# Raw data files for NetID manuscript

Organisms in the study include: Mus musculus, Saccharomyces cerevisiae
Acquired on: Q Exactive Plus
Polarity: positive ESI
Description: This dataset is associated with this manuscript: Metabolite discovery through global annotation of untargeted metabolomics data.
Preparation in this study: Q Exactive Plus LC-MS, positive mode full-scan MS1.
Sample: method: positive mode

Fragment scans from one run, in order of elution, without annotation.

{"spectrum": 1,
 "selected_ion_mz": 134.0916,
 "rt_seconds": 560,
 "mz": [80.0494,81.0699,86.0964,87.0738,87.0819,93.0447,107.0603],
 "i": [0.072,0.140,1.000,0.118,0.047,0.079,0.135]}

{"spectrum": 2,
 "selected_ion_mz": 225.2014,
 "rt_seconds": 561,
 "mz": [55.0545,56.0497,57.0337,57.0701,59.0678,61.0398,62.9819,67.0543,69.0699,70.9552,74.0785,76.0942,81.0698,83.0603,83.0855,84.0444,84.0807,85.0760,90.0550,91.0541,93.0699,95.0603,95.0855,98.0964,100.1120,107.0855,108.9042,121.0873,122.9841,124.0869,125.0709,126.0919,135.0804,138.0662,169.1010,180.1014],
 "i": [0.127,0.070,0.046,0.080,0.049,0.132,0.234,0.052,0.072,0.073,0.389,0.565,0.070,0.081,0.157,0.055,1.000,0.220,0.046,0.076,0.062,0.067,0.076,0.073,0.061,0.045,0.074,0.510,0.223,0.045,0.192,0.192,0.046,0.063,0.047,0.051]}

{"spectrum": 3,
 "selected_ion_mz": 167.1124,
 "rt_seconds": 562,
 "mz": [69.0448,69.0699,70.0651,73.0388,79.0542,81.0447,81.0698,93.0699,95.0603,102.9562,107.0603,107.0855,108.0806,109.0648,109.0760,111.0553,120.0298,121.0164,121.0648,121.0760,121.1011,122.0712,122.0963,125.0709,126.1276,139.0270,139.0864,139.0975,139.1229,144.0324,149.0233,149.0709,149.0813,149.0961,150.0548,162.0429],
 "i": [0.152,0.082,0.087,0.108,0.111,0.271,0.131,0.126,0.087,0.077,0.068,0.280,0.088,0.171,0.130,0.071,0.095,1.000,0.070,0.203,0.145,0.239,0.067,0.095,0.075,0.609,0.120,0.196,0.195,0.428,0.198,0.114,0.085,0.078,0.131,0.224]}

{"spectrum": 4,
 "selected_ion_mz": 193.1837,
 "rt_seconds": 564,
 "mz": [69.0699,74.0785,79.0542,81.0447,81.0698,83.0603,88.0757,91.0542,95.0603,105.0698,106.0651,107.0855,109.1011,111.0552,112.0631,115.0542,115.9640,116.9718,119.0854,121.0759,121.1011,122.0712,122.0963,133.9746,134.0810,134.0963,138.9927,147.1167,148.0868,148.1118,150.0662,153.0083,156.9906,162.0084,165.1133,176.0241],
 "i": [0.131,0.070,0.073,0.071,0.216,1.000,0.132,0.159,0.290,0.150,0.195,0.149,0.144,0.240,0.167,0.201,0.592,0.246,0.145,0.118,0.127,0.200,0.169,0.439,0.173,0.134,0.411,0.127,0.285,0.132,0.131,0.568,0.235,0.154,0.128,0.160]}

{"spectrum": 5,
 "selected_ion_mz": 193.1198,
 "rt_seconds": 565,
 "mz": [58.0654,67.0543,69.0699,74.0785,81.0447,83.0603,91.0542,95.0603,95.0854,105.0698,106.0651,107.0855,109.1012,111.0553,112.0630,113.0893,115.0542,115.9640,116.9718,120.0556,122.0712,122.0964,133.9745,134.0599,134.0811,135.0803,138.9926,147.0916,148.0504,148.0868,150.0660,153.0082,156.9906,162.0085,165.1132,176.0242],
 "i": [0.079,0.131,0.175,0.161,0.186,1.000,0.153,0.386,0.155,0.158,0.182,0.172,0.135,0.268,0.185,0.083,0.083,0.595,0.300,0.086,0.307,0.086,0.553,0.163,0.223,0.083,0.409,0.147,0.129,0.288,0.087,0.560,0.234,0.135,0.145,0.187]}

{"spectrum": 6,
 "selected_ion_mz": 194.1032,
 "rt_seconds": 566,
 "mz": [58.0654,70.0651,72.0807,91.1132,95.0603,97.9661,107.0492,121.0589,121.9661,135.0439,138.9926,140.9908,148.1120,149.0595,162.0085,176.0704,176.1068],
 "i": [0.133,0.040,0.126,0.054,0.082,0.051,0.074,0.050,0.129,0.484,1.000,0.110,0.289,0.072,0.251,0.041,0.256]}

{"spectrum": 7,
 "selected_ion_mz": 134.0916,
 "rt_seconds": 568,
 "mz": [80.0494,81.0699,86.0964,87.0738,87.0819,107.0603,116.1070],
 "i": [0.067,0.135,1.000,0.105,0.061,0.113,0.060]}

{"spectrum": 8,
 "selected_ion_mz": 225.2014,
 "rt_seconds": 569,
 "mz": [57.0701,59.0679,61.0398,62.9819,67.0543,69.0699,70.9550,72.0807,74.0785,76.0942,81.0698,82.0525,83.0604,83.0855,84.0808,85.0760,89.0975,93.0699,95.0856,96.9951,98.0965,100.1120,105.0335,107.0855,108.9043,119.0855,121.0874,122.9842,125.0709,126.0919,135.0805,140.9947,143.1178,161.1154,164.0671,184.8889],
 "i": [0.054,0.139,0.123,0.434,0.051,0.053,0.051,0.048,0.210,0.554,0.068,0.124,0.191,0.133,1.000,0.056,0.152,0.042,0.132,0.051,0.127,0.062,0.066,0.075,0.065,0.046,0.387,0.196,0.223,0.114,0.127,0.055,0.155,0.072,0.046,0.076]}

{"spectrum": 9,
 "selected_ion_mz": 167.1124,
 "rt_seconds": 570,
 "mz": [67.0542,69.0447,69.0699,73.0388,79.0542,81.0447,81.0699,84.0807,93.0699,94.0651,95.0603,97.0647,98.0964,102.9562,107.0602,107.0855,109.0648,121.0164,121.0760,121.1012,122.0712,122.0963,125.0709,126.1277,139.0270,139.0865,139.0972,139.1229,144.0324,149.0232,149.0264,149.0709,149.0961,149.1072,150.0548,162.0428],
 "i": [0.062,0.080,0.064,0.068,0.104,0.258,0.153,0.057,0.160,0.058,0.077,0.060,0.064,0.069,0.076,0.274,0.150,1.000,0.139,0.115,0.273,0.078,0.089,0.099,0.621,0.108,0.169,0.222,0.564,0.202,0.067,0.159,0.068,0.077,0.113,0.240]}

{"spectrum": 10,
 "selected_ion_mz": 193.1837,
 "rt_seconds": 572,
 "mz": [67.0543,69.0699,74.0786,79.0542,81.0447,81.0698,83.0603,91.0542,95.0604,95.0855,96.9952,106.0651,107.0855,110.0712,111.0553,112.0630,115.0541,115.9640,116.9719,119.0856,122.0713,122.0964,123.1167,133.9746,134.0600,134.0811,134.0963,138.9926,147.1167,148.0506,148.0869,150.1277,153.0083,156.9906,165.1134,175.0695],
 "i": [0.137,0.205,0.197,0.138,0.073,0.161,1.000,0.085,0.475,0.078,0.070,0.218,0.187,0.083,0.240,0.159,0.143,0.870,0.197,0.207,0.319,0.082,0.068,0.548,0.165,0.247,0.077,0.272,0.065,0.170,0.300,0.078,0.159,0.196,0.223,0.067]}

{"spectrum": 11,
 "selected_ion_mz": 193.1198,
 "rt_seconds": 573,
 "mz": [67.0543,69.0699,74.0785,81.0446,81.0698,83.0603,88.0942,91.0542,95.0603,95.0854,105.0699,106.0650,107.0855,111.0553,112.0630,113.0893,115.0542,115.9641,116.9718,119.0855,120.0523,122.0711,133.9746,134.0599,134.0810,134.0962,138.9925,139.9878,147.1168,148.0504,148.0869,150.0661,150.1278,153.0083,156.9906,175.0419],
 "i": [0.157,0.222,0.167,0.157,0.145,1.000,0.148,0.075,0.379,0.150,0.306,0.160,0.150,0.296,0.226,0.148,0.164,0.735,0.226,0.171,0.078,0.269,0.664,0.084,0.167,0.087,0.206,0.077,0.088,0.088,0.459,0.084,0.090,0.166,0.241,0.089]}

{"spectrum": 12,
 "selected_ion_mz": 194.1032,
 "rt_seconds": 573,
 "mz": [58.0654,72.0807,95.0603,97.9661,121.9661,135.0439,138.9926,140.9908,148.1120,162.0086,176.1068],
 "i": [0.053,0.091,0.048,0.041,0.086,0.244,1.000,0.109,0.135,0.230,0.120]}

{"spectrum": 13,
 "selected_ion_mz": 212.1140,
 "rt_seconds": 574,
 "mz": [59.0597,62.9818,72.0807,77.0700,83.0855,84.0807,88.0578,89.0240,91.0542,91.1131,95.0603,106.0683,108.0807,110.0712,124.1120,130.1226,138.0913,140.9907,154.0864,170.1174,183.0850],
 "i": [0.106,0.143,0.090,0.049,0.099,0.089,0.099,0.040,0.320,0.190,0.048,0.093,1.000,0.046,0.099,0.159,0.040,0.086,0.099,0.048,0.115]}

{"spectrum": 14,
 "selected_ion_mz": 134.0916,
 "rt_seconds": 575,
 "mz": [72.0807,80.0494,81.0698,86.0964,87.0738,87.0819,93.0447,107.0603],
 "i": [0.045,0.051,0.148,1.000,0.104,0.067,0.068,0.095]}

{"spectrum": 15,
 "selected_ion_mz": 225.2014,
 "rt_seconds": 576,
 "mz": [55.0545,57.0701,59.0678,61.0398,62.9819,67.0543,70.9552,72.0807,74.0785,76.0942,81.0698,82.0525,83.0603,83.0855,84.0808,85.0760,89.0975,91.0542,93.0699,95.0603,95.0855,98.0964,100.1120,105.0335,108.9043,121.0873,122.9841,123.0803,125.0709,140.9945,152.1068,180.1015,184.8888,184.9679,207.1333],
 "i": [0.152,0.067,0.063,0.055,0.732,0.053,0.067,0.056,0.232,0.500,0.068,0.126,0.070,0.126,1.000,0.161,0.361,0.050,0.061,0.043,0.063,0.137,0.127,0.072,0.135,0.302,0.076,0.042,0.140,0.044,0.053,0.040,0.131,0.043,0.050]}

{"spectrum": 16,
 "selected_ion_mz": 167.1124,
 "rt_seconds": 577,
 "mz": [69.0447,70.0651,77.0700,79.0542,81.0447,81.0699,91.0542,93.0699,94.0651,95.0603,98.0964,104.9517,105.0698,107.0603,107.0855,109.0648,109.0760,121.0164,121.0759,121.1011,122.0713,122.0963,125.0709,126.1277,138.1150,139.0270,139.0865,139.0973,139.1230,144.0323,149.0232,149.0708,149.0813,149.1072,150.0549,162.0429],
 "i": [0.089,0.047,0.048,0.050,0.227,0.123,0.048,0.115,0.055,0.055,0.051,0.048,0.073,0.056,0.184,0.089,0.047,1.000,0.085,0.097,0.178,0.072,0.059,0.065,0.055,0.548,0.087,0.117,0.206,0.440,0.111,0.063,0.061,0.049,0.053,0.184]}

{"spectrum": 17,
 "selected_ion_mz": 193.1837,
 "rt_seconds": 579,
 "mz": [69.0699,81.0447,81.0699,83.0603,88.0941,91.0542,93.0698,95.0603,95.0855,106.0651,107.0855,108.0556,108.0808,109.1012,111.0553,112.0631,115.0542,115.9640,116.9719,119.0855,120.0524,120.0556,122.0712,122.0964,133.1011,133.9746,134.0600,134.0811,147.1167,148.0505,148.0869,148.1121,150.0661,150.1276,153.0084,156.9906],
 "i": [0.131,0.155,0.160,1.000,0.378,0.158,0.188,0.309,0.079,0.081,0.134,0.073,0.083,0.140,0.247,0.150,0.181,0.604,0.177,0.232,0.084,0.081,0.216,0.141,0.141,0.779,0.176,0.077,0.136,0.169,0.370,0.080,0.143,0.124,0.134,0.298]}

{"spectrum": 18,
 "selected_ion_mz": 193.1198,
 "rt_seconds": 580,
 "mz": [69.0699,74.0785,79.0541,81.0447,83.0603,88.0757,88.0941,91.0542,93.0699,95.0604,95.0855,105.0699,106.0651,107.0855,108.0556,109.1012,111.0553,112.0632,115.0542,115.9641,116.9719,122.0713,128.0995,133.9746,134.0601,138.9927,147.0916,147.1168,148.0505,148.0870,148.1120,148.9617,153.0084,156.9908,165.1134,176.0817],
 "i": [0.175,0.076,0.074,0.156,1.000,0.148,0.187,0.202,0.166,0.277,0.171,0.169,0.266,0.169,0.076,0.146,0.240,0.198,0.180,0.722,0.159,0.156,0.085,0.593,0.161,0.079,0.074,0.079,0.140,0.258,0.138,0.084,0.134,0.126,0.161,0.077]}

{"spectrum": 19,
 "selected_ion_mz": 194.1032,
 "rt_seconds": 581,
 "mz": [58.0653,70.0651,72.0807,74.0785,95.0603,95.0855,97.9662,107.0491,120.9821,121.0589,121.9661,135.0440,138.9926,140.9909,148.1120,149.0596,162.0086,176.0704,176.1069],
 "i": [0.119,0.041,0.146,0.041,0.070,0.043,0.055,0.084,0.042,0.051,0.096,0.437,1.000,0.078,0.285,0.087,0.235,0.059,0.163]}

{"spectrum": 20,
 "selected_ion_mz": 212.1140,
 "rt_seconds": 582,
 "mz": [55.0545,58.0653,59.0597,62.9819,67.0542,70.0651,70.9552,72.0807,74.0785,77.0701,81.0699,83.0854,85.0647,88.0577,88.0756,91.0542,91.1132,95.0603,95.0855,106.0506,106.0684,108.0807,110.0713,111.0805,124.0755,124.1121,130.1226,140.9908,148.0167,152.1070,154.0866,166.0270,166.0863,185.0823],
 "i": [0.069,0.074,0.074,0.632,0.055,0.049,0.057,0.144,0.223,0.082,0.042,0.057,0.056,0.074,0.053,0.337,0.222,0.056,0.050,0.044,0.065,1.000,0.073,0.059,0.066,0.193,0.229,0.086,0.052,0.041,0.194,0.143,0.050,0.050]}

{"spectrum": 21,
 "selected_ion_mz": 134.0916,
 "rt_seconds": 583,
 "mz": [80.0494,81.0698,86.0964,87.0738,93.0447,107.0603],
 "i": [0.053,0.116,1.000,0.112,0.059,0.096]}

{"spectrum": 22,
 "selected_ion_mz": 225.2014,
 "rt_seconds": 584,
 "mz": [55.0545,61.0398,62.9819,70.9557,72.0807,74.0786,76.0942,81.0699,83.0603,83.0855,84.0808,85.0760,89.0975,91.0542,95.0855,98.0964,100.1121,108.9042,109.1012,121.0874,122.9841,125.0709,133.1148,161.1153,184.8888],
 "i": [0.052,0.101,0.543,0.045,0.041,0.141,0.223,0.049,0.043,0.089,1.000,0.151,0.221,0.056,0.076,0.047,0.044,0.108,0.040,0.217,0.111,0.092,0.043,0.044,0.051]}

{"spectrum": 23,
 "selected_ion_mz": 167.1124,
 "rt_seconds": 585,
 "mz": [69.0447,70.0651,79.0542,81.0447,81.0698,84.0807,88.0577,91.0541,93.0699,95.0603,98.0963,107.0855,108.0807,109.0649,110.0712,111.0916,112.1120,120.0197,121.0164,121.0647,121.0760,121.1010,122.0712,122.0963,123.0916,125.0709,125.0961,126.1277,139.0270,139.0863,139.0975,139.1228,144.0324,149.0233,149.0708,162.0429],
 "i": [0.131,0.054,0.083,0.188,0.124,0.049,0.120,0.051,0.126,0.079,0.064,0.185,0.079,0.112,0.047,0.050,0.044,0.046,1.000,0.044,0.106,0.102,0.198,0.058,0.048,0.087,0.043,0.063,0.623,0.108,0.157,0.208,0.550,0.113,0.112,0.174]}

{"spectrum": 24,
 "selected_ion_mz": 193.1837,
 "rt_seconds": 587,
 "mz": [67.0543,69.0699,74.0785,81.0447,81.0698,83.0603,88.0942,91.0542,93.0699,95.0603,95.0855,105.0699,106.0651,107.0603,107.0855,108.0556,109.1012,111.0551,112.0630,115.9641,116.9718,119.0855,122.0712,122.0963,133.1011,133.9745,134.0600,134.0810,135.0804,148.0505,148.0868,148.9617,150.1276,156.9906,165.1132,175.0866],
 "i": [0.172,0.110,0.191,0.207,0.203,1.000,0.171,0.109,0.222,0.298,0.099,0.306,0.318,0.199,0.226,0.175,0.157,0.158,0.219,0.882,0.280,0.210,0.374,0.100,0.182,0.751,0.406,0.176,0.173,0.211,0.363,0.104,0.182,0.327,0.165,0.182]}

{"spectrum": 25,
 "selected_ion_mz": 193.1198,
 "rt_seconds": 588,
 "mz": [67.0543,69.0699,74.0785,81.0447,81.0699,83.0603,88.0941,95.0603,95.0855,105.0699,106.0651,107.0604,107.0855,109.0648,109.1012,110.0712,111.0553,112.0631,115.0542,115.9641,116.9718,119.0855,122.0712,133.1012,133.9746,134.0601,134.0811,147.1167,148.0504,148.0868,150.0661,150.1277,156.9906,165.1134,175.0864,178.0774],
 "i": [0.099,0.168,0.095,0.196,0.191,1.000,0.197,0.414,0.103,0.190,0.260,0.106,0.175,0.086,0.094,0.086,0.430,0.287,0.173,0.913,0.259,0.234,0.249,0.229,0.917,0.365,0.276,0.212,0.221,0.408,0.171,0.202,0.256,0.188,0.190,0.099]}

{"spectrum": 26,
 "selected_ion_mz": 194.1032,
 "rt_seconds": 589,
 "mz": [58.0654,70.0651,72.0807,81.0447,91.1132,95.0604,95.0855,107.0491,121.0590,121.9661,134.0964,135.0440,135.0916,138.9926,140.9908,145.0783,148.1120,149.0597,162.0086,166.0859,176.0818,176.1069,194.1025],
 "i": [0.268,0.075,0.079,0.064,0.046,0.224,0.082,0.184,0.091,0.102,0.070,1.000,0.078,0.928,0.092,0.062,0.587,0.172,0.266,0.065,0.068,0.271,0.091]}

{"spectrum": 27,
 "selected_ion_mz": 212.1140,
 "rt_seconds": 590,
 "mz": [55.0545,57.0337,58.0653,59.0598,62.9819,67.0543,70.0287,70.0651,70.9558,72.0807,73.9859,83.0854,85.0647,88.0756,89.0240,91.0541,91.1132,92.0575,93.0698,95.0602,95.0854,99.0915,100.0757,106.0683,106.0723,108.0807,110.0713,110.0965,114.0914,124.0866,124.1121,130.1225,138.0937,154.0860,158.0714,166.0270],
 "i": [0.123,0.055,0.208,0.080,0.600,0.069,0.054,0.201,0.097,0.097,0.051,0.236,0.054,0.078,0.062,0.497,0.210,0.058,0.071,0.081,0.056,0.058,0.063,0.100,0.055,1.000,0.126,0.059,0.094,0.051,0.222,0.504,0.065,0.213,0.058,0.107]}

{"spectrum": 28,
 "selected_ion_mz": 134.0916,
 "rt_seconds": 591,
 "mz": [72.0807,80.0494,81.0699,86.0964,87.0738,87.0819,93.0447,107.0603,116.1069],
 "i": [0.051,0.062,0.133,1.000,0.110,0.041,0.049,0.108,0.052]}

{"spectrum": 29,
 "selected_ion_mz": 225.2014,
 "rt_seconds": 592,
 "mz": [55.0181,55.0546,57.0701,58.0654,59.0678,61.0398,62.9819,67.0543,69.0699,70.9555,71.0492,74.0785,76.0942,81.0698,82.0525,83.0604,83.0855,84.0807,85.0760,91.1132,95.0854,96.9953,98.0964,100.1120,105.0334,108.9042,109.1012,121.0873,122.9842,125.0709,132.1115,134.0633,161.1095,164.0671,180.1021,184.8889],
 "i": [0.052,0.046,0.049,0.042,0.044,0.127,0.365,0.053,0.069,0.069,0.040,0.202,0.440,0.047,0.076,0.178,0.119,1.000,0.151,0.045,0.066,0.042,0.045,0.055,0.059,0.185,0.140,0.284,0.125,0.286,0.218,0.051,0.304,0.067,0.047,0.069]}

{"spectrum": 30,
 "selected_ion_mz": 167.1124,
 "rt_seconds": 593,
 "mz": [67.0543,69.0448,70.0651,79.0542,81.0447,81.0699,88.0578,91.0542,93.0699,95.0603,97.0647,102.9562,107.0604,107.0855,109.0648,109.0760,121.0164,121.0760,121.1012,122.0712,122.0963,125.0709,125.0902,125.0959,126.1277,138.1151,139.0270,139.0865,139.0974,139.1229,144.0324,149.0233,149.0709,149.0815,149.0961,162.0430],
 "i": [0.048,0.096,0.059,0.084,0.143,0.091,0.198,0.044,0.095,0.055,0.043,0.059,0.072,0.146,0.094,0.047,1.000,0.122,0.071,0.136,0.052,0.065,0.049,0.044,0.073,0.044,0.526,0.097,0.099,0.173,0.429,0.087,0.109,0.057,0.062,0.145]}

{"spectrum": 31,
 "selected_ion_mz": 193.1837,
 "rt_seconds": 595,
 "mz": [69.0699,70.9559,74.0785,81.0447,81.0699,83.0603,88.0942,91.0542,93.0699,95.0490,95.0603,95.0855,105.0650,105.0699,106.0651,107.0856,108.0556,109.1013,111.0553,115.0542,115.9641,116.9718,119.0855,120.0525,122.0713,122.0963,133.1011,133.9746,134.0600,134.0811,147.1169,148.0868,148.9618,150.0661,150.1276,156.9906],
 "i": [0.250,0.082,0.098,0.209,0.238,1.000,0.087,0.184,0.164,0.078,0.315,0.266,0.080,0.168,0.443,0.173,0.169,0.081,0.262,0.197,0.886,0.192,0.194,0.078,0.362,0.174,0.227,0.558,0.650,0.091,0.171,0.278,0.184,0.164,0.171,0.354]}

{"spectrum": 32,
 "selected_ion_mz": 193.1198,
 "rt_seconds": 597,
 "mz": [58.0654,67.0543,69.0699,79.0542,81.0699,83.0603,88.0942,93.0698,95.0603,95.0855,105.0650,105.0698,106.0651,107.0855,108.0555,111.0554,115.9641,116.9719,119.0854,120.0557,122.0712,122.0963,133.1011,133.9746,134.0600,134.0811,134.0963,148.0505,148.0867,148.9616,150.0660,150.1277,156.9906,165.1133,175.0867,176.0818],
 "i": [0.090,0.089,0.226,0.179,0.218,1.000,0.086,0.083,0.290,0.073,0.084,0.199,0.328,0.204,0.096,0.365,0.807,0.181,0.241,0.089,0.287,0.171,0.170,0.785,0.696,0.190,0.163,0.079,0.353,0.073,0.082,0.180,0.372,0.173,0.170,0.087]}

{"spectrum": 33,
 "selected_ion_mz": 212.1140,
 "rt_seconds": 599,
 "mz": [55.0545,57.0702,59.0606,62.9819,70.0651,70.9554,72.0444,72.0808,82.0650,83.0855,84.0444,84.0807,88.0578,88.0756,89.0240,91.0542,91.1132,95.0492,95.0855,101.0612,108.0807,110.0712,113.0596,124.1121,127.0754,130.1226,132.0750,140.9908,145.0784,150.0857,152.1070,154.0861,158.0711,166.0270,166.0863,189.9973],
 "i": [0.050,0.059,0.051,0.331,0.057,0.063,0.053,0.066,0.066,0.155,0.050,0.067,0.599,0.077,0.059,0.503,0.197,0.058,0.085,0.241,1.000,0.080,0.050,0.242,0.049,0.368,0.217,0.093,0.391,0.059,0.055,0.053,0.058,0.073,0.054,0.048]}

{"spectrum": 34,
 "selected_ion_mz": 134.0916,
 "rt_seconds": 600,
 "mz": [72.0807,80.0494,81.0699,86.0964,87.0738,93.0447,107.0604],
 "i": [0.054,0.044,0.108,1.000,0.093,0.046,0.093]}

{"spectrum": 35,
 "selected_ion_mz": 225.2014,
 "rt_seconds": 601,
 "mz": [62.9819,74.0785,76.0942,83.0604,83.0854,84.0807,85.0760,87.0545,88.0385,88.0578,108.9042,121.0874,122.9841,125.0710,132.1114,133.1148,134.0633,135.0665,161.1096,162.1129,184.8888],
 "i": [0.096,1.000,0.116,0.041,0.057,0.427,0.043,0.077,0.040,0.116,0.052,0.118,0.082,0.068,0.290,0.127,0.118,0.099,0.422,0.088,0.068]}

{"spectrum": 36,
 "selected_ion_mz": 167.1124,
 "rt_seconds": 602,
 "mz": [67.0542,69.0447,69.0699,70.0651,79.0542,81.0447,81.0699,84.0808,93.0699,95.0603,96.0555,98.0964,107.0604,107.0855,108.0443,109.0649,111.0552,120.0197,121.0164,121.0648,121.0760,121.1011,122.0712,122.0963,125.0710,126.1277,138.1151,139.0270,139.0865,139.0971,139.1229,144.0324,149.0234,149.0709,149.0960,162.0429],
 "i": [0.056,0.079,0.049,0.063,0.062,0.174,0.093,0.049,0.134,0.055,0.050,0.060,0.069,0.197,0.048,0.110,0.041,0.044,1.000,0.045,0.118,0.094,0.150,0.048,0.060,0.073,0.042,0.588,0.074,0.101,0.168,0.538,0.118,0.087,0.050,0.193]}

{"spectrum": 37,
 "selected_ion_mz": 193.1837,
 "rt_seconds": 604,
 "mz": [58.0654,61.0479,69.0699,74.0785,81.0447,83.0603,91.0493,91.0542,95.0604,95.0855,105.0650,105.0699,106.0651,107.0855,111.0553,112.0632,113.0895,115.9641,116.9719,119.0855,120.0558,122.0712,128.0996,133.1012,133.9746,134.0600,134.0811,139.9879,144.0751,147.1168,148.0505,148.0868,150.0662,150.1277,156.9906,165.1134],
 "i": [0.153,0.166,0.149,0.086,0.199,1.000,0.083,0.177,0.414,0.092,0.526,0.159,0.263,0.162,0.242,0.223,0.192,0.914,0.269,0.075,0.084,0.297,0.082,0.089,0.500,0.485,0.190,0.072,0.205,0.078,0.194,0.262,0.071,0.230,0.329,0.177]}

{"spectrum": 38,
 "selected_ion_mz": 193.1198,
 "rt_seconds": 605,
 "mz": [67.0543,69.0699,81.0447,81.0698,83.0603,91.0541,93.0699,95.0603,95.0854,96.0806,96.9952,105.0650,106.0651,107.0855,108.0556,111.0552,112.0630,115.0542,115.9641,116.9719,119.0855,120.0525,120.0556,122.0712,122.0964,133.1011,133.9746,134.0600,134.0811,148.0504,148.0867,148.9617,150.0661,150.1277,156.9906,165.1134],
 "i": [0.146,0.159,0.135,0.074,1.000,0.129,0.141,0.305,0.205,0.140,0.081,0.379,0.393,0.227,0.148,0.247,0.182,0.222,0.731,0.336,0.157,0.154,0.079,0.236,0.166,0.141,0.637,0.408,0.213,0.075,0.212,0.081,0.082,0.151,0.154,0.206]}

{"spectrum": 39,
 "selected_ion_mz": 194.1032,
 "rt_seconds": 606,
 "mz": [58.0654,69.0448,70.0651,72.0807,85.0662,86.0502,88.0578,91.0542,94.0651,95.0604,95.0855,101.0612,102.0452,103.0768,107.0491,121.0590,121.9661,132.0751,134.0964,135.0440,138.9926,140.9908,145.0784,148.0756,148.1120,149.0596,150.0856,151.9078,152.1069,162.0086,166.0862,176.0705,176.1068,194.1027],
 "i": [0.232,0.077,0.083,0.086,0.067,0.076,0.126,0.085,0.061,0.150,0.094,0.224,0.093,0.206,0.181,0.100,0.061,0.249,0.074,1.000,0.649,0.068,0.700,0.059,0.557,0.206,0.287,0.073,0.076,0.222,0.093,0.107,0.368,0.070]}

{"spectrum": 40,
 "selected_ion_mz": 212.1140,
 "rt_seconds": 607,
 "mz": [57.0337,57.0701,59.0598,62.0512,67.0543,75.0909,76.0942,81.0699,82.0651,83.0855,84.0808,85.0648,86.0503,88.0578,91.0542,91.1132,95.0603,95.0854,96.0807,101.0612,106.0505,107.0855,108.0807,109.0649,110.0713,110.0965,112.0757,124.1121,130.1227,132.0751,134.0964,140.9910,144.0525,145.0784,150.0856,154.0865],
 "i": [0.044,0.076,0.085,0.049,0.065,0.315,0.417,0.079,0.045,0.160,0.059,0.070,0.048,0.675,0.349,0.183,0.071,0.050,0.057,0.089,0.050,0.059,1.000,0.049,0.065,0.060,0.078,0.086,0.272,0.355,0.058,0.044,0.041,0.509,0.045,0.059]}
